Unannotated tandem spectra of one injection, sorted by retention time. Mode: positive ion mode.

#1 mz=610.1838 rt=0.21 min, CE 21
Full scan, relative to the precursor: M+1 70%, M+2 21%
72.9256 (0.073) 153.8250 (0.075) 191.1751 (0.074) 239.0944 (0.100) 265.3299 (0.094) 281.0530 (0.115) 288.1653 (0.087) 299.0603 (0.091) 355.0696 (0.865) 416.8227 (0.082) 491.1094 (0.077) 504.8929 (0.071) 517.6543 (0.070) 610.1834 (1.000)

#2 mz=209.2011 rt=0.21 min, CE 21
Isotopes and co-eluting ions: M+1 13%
92.9289 (0.019) 209.2011 (1.000)

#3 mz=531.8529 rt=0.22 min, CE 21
93.8980 (0.168) 96.9016 (0.187) 117.1569 (0.182) 148.8845 (0.220) 203.0851 (1.000) 276.1395 (0.217) 362.9721 (0.250) 363.7554 (0.201) 390.4143 (0.182) 458.0120 (0.177) 476.3089 (0.189)

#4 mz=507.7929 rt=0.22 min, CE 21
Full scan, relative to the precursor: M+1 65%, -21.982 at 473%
69.9708 (0.182) 111.5550 (0.176) 129.7383 (0.181) 152.7518 (0.182) 203.0850 (1.000) 235.5230 (0.172) 307.6511 (0.166)

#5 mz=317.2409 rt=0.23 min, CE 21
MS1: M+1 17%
78.0579 (0.207) 80.1129 (0.218) 102.1277 (1.000)

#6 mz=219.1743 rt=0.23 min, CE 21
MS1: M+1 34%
49.9909 (0.057) 78.1090 (0.061) 171.0233 (0.053) 173.9235 (0.049) 191.8686 (0.055) 219.1743 (1.000)

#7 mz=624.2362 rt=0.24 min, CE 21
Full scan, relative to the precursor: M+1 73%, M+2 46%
93.0045 (0.169) 166.9366 (0.204) 203.0852 (1.000) 225.0430 (0.227) 239.0954 (0.355) 295.1045 (0.225) 307.9839 (0.197) 425.0137 (0.161) 439.5005 (0.194) 441.3613 (0.170) 561.8743 (0.200) 624.2342 (0.660)

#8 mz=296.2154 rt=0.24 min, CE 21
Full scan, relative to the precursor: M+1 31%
57.9242 (0.043) 63.0840 (0.051) 90.9767 (0.181) 125.1072 (0.243) 187.1755 (0.054) 207.1859 (0.406) 240.0495 (0.056) 296.2155 (1.000)

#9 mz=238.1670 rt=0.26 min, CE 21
131.0855 (0.105) 132.0889 (0.329) 218.0038 (0.073) 238.1670 (1.000)

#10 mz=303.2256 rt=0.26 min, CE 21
72.8902 (0.198) 102.1277 (0.605) 104.1377 (0.185) 203.0849 (1.000)

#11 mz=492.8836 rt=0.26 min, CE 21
102.1278 (1.000) 158.9642 (0.111) 306.3114 (0.075) 310.2365 (0.070) 373.8616 (0.075) 414.8673 (0.072) 477.5168 (0.080) 492.8844 (0.121)

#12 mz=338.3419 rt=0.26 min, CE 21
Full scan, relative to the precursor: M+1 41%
52.8997 (0.121) 53.9169 (0.128) 150.9163 (0.138) 202.0899 (0.187) 304.9974 (0.140) 338.3415 (1.000)

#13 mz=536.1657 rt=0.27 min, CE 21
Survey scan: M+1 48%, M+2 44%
68.0619 (0.157) 99.1297 (0.142) 117.0654 (0.139) 174.0416 (0.141) 178.7947 (0.148) 203.0858 (1.000) 225.7930 (0.147) 264.8068 (0.139) 272.9832 (0.126) 278.8746 (0.142) 281.0514 (0.229) 299.0614 (0.360) 415.0361 (0.183) 536.1643 (0.604)

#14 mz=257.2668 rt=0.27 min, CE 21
151.8824 (0.081) 257.2671 (1.000)

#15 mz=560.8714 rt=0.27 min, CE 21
65.9804 (0.671) 95.0801 (0.648) 97.1012 (0.677) 121.1620 (0.660) 158.9640 (1.000) 213.2141 (0.668) 225.0719 (0.600) 291.1213 (0.654) 346.2314 (0.702)

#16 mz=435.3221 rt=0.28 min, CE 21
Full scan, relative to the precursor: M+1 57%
63.9786 (0.849) 71.9628 (0.744) 91.0475 (0.820) 98.9841 (1.000) 128.1385 (0.711) 142.8279 (0.706) 213.8494 (0.719) 305.3389 (0.721) 372.4608 (0.753)

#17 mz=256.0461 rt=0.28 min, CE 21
101.9170 (0.069) 121.0659 (0.072) 169.1996 (0.063) 194.0094 (0.590) 194.0299 (0.063) 203.0856 (0.424) 256.0457 (1.000)

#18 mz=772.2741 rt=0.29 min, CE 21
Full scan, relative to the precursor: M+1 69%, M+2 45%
176.1028 (0.386) 209.8744 (0.385) 261.8438 (0.378) 286.3468 (0.385) 638.0283 (0.439) 706.7677 (0.356) 761.5886 (0.400) 772.2739 (1.000)

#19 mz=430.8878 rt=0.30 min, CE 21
98.9843 (0.404) 119.9092 (0.289) 121.0741 (0.278) 141.0089 (0.285) 158.1549 (0.270) 158.9640 (1.000) 171.1289 (0.281) 294.8781 (0.278) 430.8874 (0.618)

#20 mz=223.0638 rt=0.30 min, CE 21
69.9881 (0.177) 103.9833 (0.179) 123.1422 (0.163) 149.0231 (0.206) 191.0675 (0.184) 223.0637 (1.000)

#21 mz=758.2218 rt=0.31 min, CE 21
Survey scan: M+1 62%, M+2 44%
114.9438 (0.022) 149.0448 (0.072) 162.9697 (0.021) 167.0558 (0.027) 188.8413 (0.024) 203.9823 (0.024) 221.0845 (0.067) 223.7998 (0.022) 225.0434 (0.054) 239.0953 (0.054) 281.0511 (0.140) 285.0096 (0.039) 299.0615 (0.331) 330.8259 (0.023) 341.0179 (0.072) 344.9764 (0.027) 355.0700 (0.110) 359.0280 (0.137) 389.7586 (0.021) 415.0369 (0.147) 429.0880 (0.114) 503.1080 (0.107) 584.9785 (0.023) 606.4149 (0.024) 625.1331 (0.022) 758.2217 (1.000)

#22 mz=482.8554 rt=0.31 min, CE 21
51.3435 (0.789) 51.6446 (0.957) 52.4725 (0.854) 94.2206 (1.000) 94.9041 (0.970) 113.7003 (0.938) 176.4137 (0.858) 198.1095 (0.910)

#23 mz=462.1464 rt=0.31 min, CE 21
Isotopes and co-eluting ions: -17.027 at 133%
74.0906 (0.135) 91.1268 (0.136) 176.0059 (0.120) 202.0776 (1.000)

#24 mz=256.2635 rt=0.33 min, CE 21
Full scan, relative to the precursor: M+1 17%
66.9873 (0.011) 194.0093 (0.088) 202.0776 (0.071) 203.0852 (0.025) 224.0277 (0.014) 256.2634 (1.000)

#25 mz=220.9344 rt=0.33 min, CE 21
90.9768 (0.378) 95.8941 (0.133) 121.8772 (0.132) 202.0776 (1.000) 203.0844 (0.185) 220.9341 (0.164)

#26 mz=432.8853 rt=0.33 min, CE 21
62.9769 (0.164) 67.0779 (0.158) 69.9696 (0.137) 94.9405 (0.145) 98.9842 (0.369) 112.0105 (0.149) 202.0773 (1.000) 432.8819 (0.278)

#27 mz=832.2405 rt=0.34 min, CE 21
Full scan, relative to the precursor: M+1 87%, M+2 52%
174.1898 (0.045) 202.0779 (0.268) 221.0844 (0.079) 239.0954 (0.126) 281.0501 (0.094) 299.0618 (0.203) 341.0161 (0.065) 355.0697 (0.534) 359.0301 (0.068) 383.7577 (0.046) 415.0365 (0.116) 429.0887 (0.107) 529.4999 (0.047) 614.3164 (0.050) 651.6141 (0.051) 725.0382 (0.042) 832.2396 (1.000)

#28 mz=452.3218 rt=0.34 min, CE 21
59.9486 (0.193) 139.0312 (0.207) 161.0511 (0.222) 191.9868 (0.181) 202.0780 (1.000) 203.0856 (0.255) 243.1403 (0.209) 243.2842 (0.224) 327.2317 (0.189)

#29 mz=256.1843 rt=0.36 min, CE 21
72.8758 (0.016) 79.0764 (0.015) 101.9357 (0.017) 194.0096 (0.142) 203.0852 (0.140) 256.1842 (1.000)

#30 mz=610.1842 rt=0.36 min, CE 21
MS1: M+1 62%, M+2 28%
79.0498 (0.091) 92.0546 (0.097) 104.8910 (0.087) 221.0838 (0.165) 233.7664 (0.095) 245.0456 (0.098) 280.1725 (0.095) 281.0500 (0.129) 285.0098 (0.115) 299.0627 (0.210) 355.0703 (1.000) 391.0166 (0.090) 393.8984 (0.095) 610.1826 (0.879)

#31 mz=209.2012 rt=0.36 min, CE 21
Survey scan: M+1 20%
50.9259 (0.017) 83.0877 (0.019) 95.8737 (0.019) 149.0232 (0.044) 150.1638 (0.017) 152.0731 (0.019) 209.2011 (1.000)

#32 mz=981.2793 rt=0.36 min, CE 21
344.0548 (0.701) 475.4164 (0.680) 505.8137 (0.688) 726.9302 (0.741) 981.2810 (1.000)

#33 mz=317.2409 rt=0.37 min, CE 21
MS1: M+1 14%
57.6399 (0.296) 60.2165 (0.265) 76.5073 (0.246) 80.9370 (0.248) 84.1825 (0.254) 102.1278 (1.000) 206.6146 (0.259) 263.5265 (0.257)

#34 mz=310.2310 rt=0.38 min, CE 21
92.0100 (0.125) 100.9961 (0.107) 125.1073 (0.204) 144.0841 (0.121) 179.8808 (0.116) 198.7754 (0.118) 207.1859 (0.252) 208.2004 (0.103) 218.1597 (0.120) 228.9165 (0.120) 310.2315 (1.000)

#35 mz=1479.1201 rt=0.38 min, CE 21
193.7751 (1.000) 274.8591 (0.850) 785.0242 (0.845) 1245.2286 (0.936)

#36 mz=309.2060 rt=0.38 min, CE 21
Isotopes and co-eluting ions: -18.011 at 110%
53.2889 (0.408) 56.0870 (0.411) 61.8594 (0.404) 62.6326 (0.477) 76.2476 (0.430) 79.7175 (0.409) 96.8880 (0.425) 110.7241 (0.442) 151.6775 (0.374) 198.6615 (0.439) 309.2055 (1.000)

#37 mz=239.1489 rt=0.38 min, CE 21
89.0599 (0.411) 89.0965 (0.342) 102.1276 (1.000) 117.9011 (0.376) 239.1478 (0.675)

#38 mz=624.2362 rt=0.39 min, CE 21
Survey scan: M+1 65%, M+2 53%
157.8720 (0.327) 217.2232 (0.333) 221.0844 (0.640) 225.0435 (0.586) 226.1192 (0.323) 239.0944 (0.397) 250.2367 (0.393) 295.1026 (0.513) 314.0170 (0.338) 369.1223 (0.555) 435.6546 (0.345) 624.2354 (1.000)

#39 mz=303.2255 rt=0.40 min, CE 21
87.9838 (0.435) 102.1278 (1.000) 142.1741 (0.408) 181.2280 (0.316) 226.9390 (0.438) 265.7797 (0.410)

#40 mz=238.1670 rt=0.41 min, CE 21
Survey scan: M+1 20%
62.0094 (0.062) 124.0118 (0.071) 131.0856 (0.208) 132.0888 (0.146) 184.0237 (0.055) 195.7793 (0.064) 203.0855 (0.428) 223.1439 (0.062) 238.1672 (1.000)

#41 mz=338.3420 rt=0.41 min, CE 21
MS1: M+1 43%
121.1597 (0.081) 132.8990 (0.084) 202.0206 (0.093) 203.0853 (0.563) 212.8898 (0.088) 329.9453 (0.080) 338.3416 (1.000)

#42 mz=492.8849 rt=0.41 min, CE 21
70.9788 (0.066) 80.9077 (0.070) 102.1276 (1.000) 103.1313 (0.096) 135.9433 (0.068) 158.9642 (0.147) 206.1287 (0.062) 339.6564 (0.090) 356.9097 (0.083) 440.7934 (0.072) 492.8845 (0.107)

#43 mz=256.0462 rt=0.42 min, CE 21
62.0437 (0.060) 70.9614 (0.066) 71.0732 (0.064) 73.0615 (0.064) 134.0173 (0.065) 146.8585 (0.080) 194.0092 (0.618) 203.0860 (0.429) 256.0457 (1.000)

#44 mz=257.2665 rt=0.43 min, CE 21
57.9883 (0.076) 66.9748 (0.088) 71.0557 (0.093) 89.1224 (0.088) 109.8848 (0.075) 133.9065 (0.082) 203.0854 (0.595) 257.2668 (1.000)

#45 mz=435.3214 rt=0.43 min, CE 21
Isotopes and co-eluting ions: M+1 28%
100.1114 (0.170) 135.1213 (0.164) 176.1719 (0.164) 203.0850 (1.000) 215.2700 (0.181) 235.1898 (0.170)

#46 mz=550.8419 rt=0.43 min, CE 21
59.8901 (0.888) 82.8713 (0.853) 89.9026 (0.827) 101.0991 (0.842) 134.0932 (0.978) 243.0435 (1.000) 491.3440 (0.979)

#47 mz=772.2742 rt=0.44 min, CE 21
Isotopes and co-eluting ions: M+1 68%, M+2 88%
82.9084 (0.845) 103.0775 (0.893) 155.8060 (0.812) 244.0809 (0.891) 295.7531 (0.883) 349.7491 (1.000) 745.0522 (0.871)

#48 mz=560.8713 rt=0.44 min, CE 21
117.9886 (0.571) 158.9643 (1.000) 173.1246 (0.627) 344.1337 (0.786) 375.8000 (0.629)

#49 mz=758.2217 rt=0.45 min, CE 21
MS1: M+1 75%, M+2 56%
80.9523 (0.023) 104.0391 (0.025) 149.0449 (0.083) 167.0556 (0.054) 221.0840 (0.115) 225.0427 (0.059) 225.1167 (0.027) 239.0962 (0.060) 281.0512 (0.160) 299.0615 (0.262) 326.9662 (0.031) 341.0176 (0.080) 344.9763 (0.049) 355.0703 (0.181) 359.0282 (0.142) 415.0377 (0.162) 429.0892 (0.175) 503.1068 (0.069) 758.2217 (1.000)

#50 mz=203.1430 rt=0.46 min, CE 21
103.1000 (0.164) 161.0958 (0.206) 185.1720 (0.167) 201.0665 (0.143) 203.1428 (1.000)

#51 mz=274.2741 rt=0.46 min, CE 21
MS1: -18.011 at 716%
50.7118 (0.133) 51.1681 (0.119) 53.3378 (0.114) 69.8409 (0.117) 84.2028 (0.115) 87.1685 (0.121) 96.6860 (0.114) 117.6815 (0.120) 130.3115 (0.105) 139.1150 (0.130) 247.6633 (0.119) 274.2737 (1.000)

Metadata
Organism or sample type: Homo sapiens; human cytomegalovirus
Mass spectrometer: Thermo Orbitrap Exploris 240
Strain: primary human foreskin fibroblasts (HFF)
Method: positive mode, reversed phase C18
Time: 72 hours post infection
Material: cultured primary fibroblast cells
Treatment: HCMV infection with phosphonoacetic acid
Dose: 100 ug/mL
Data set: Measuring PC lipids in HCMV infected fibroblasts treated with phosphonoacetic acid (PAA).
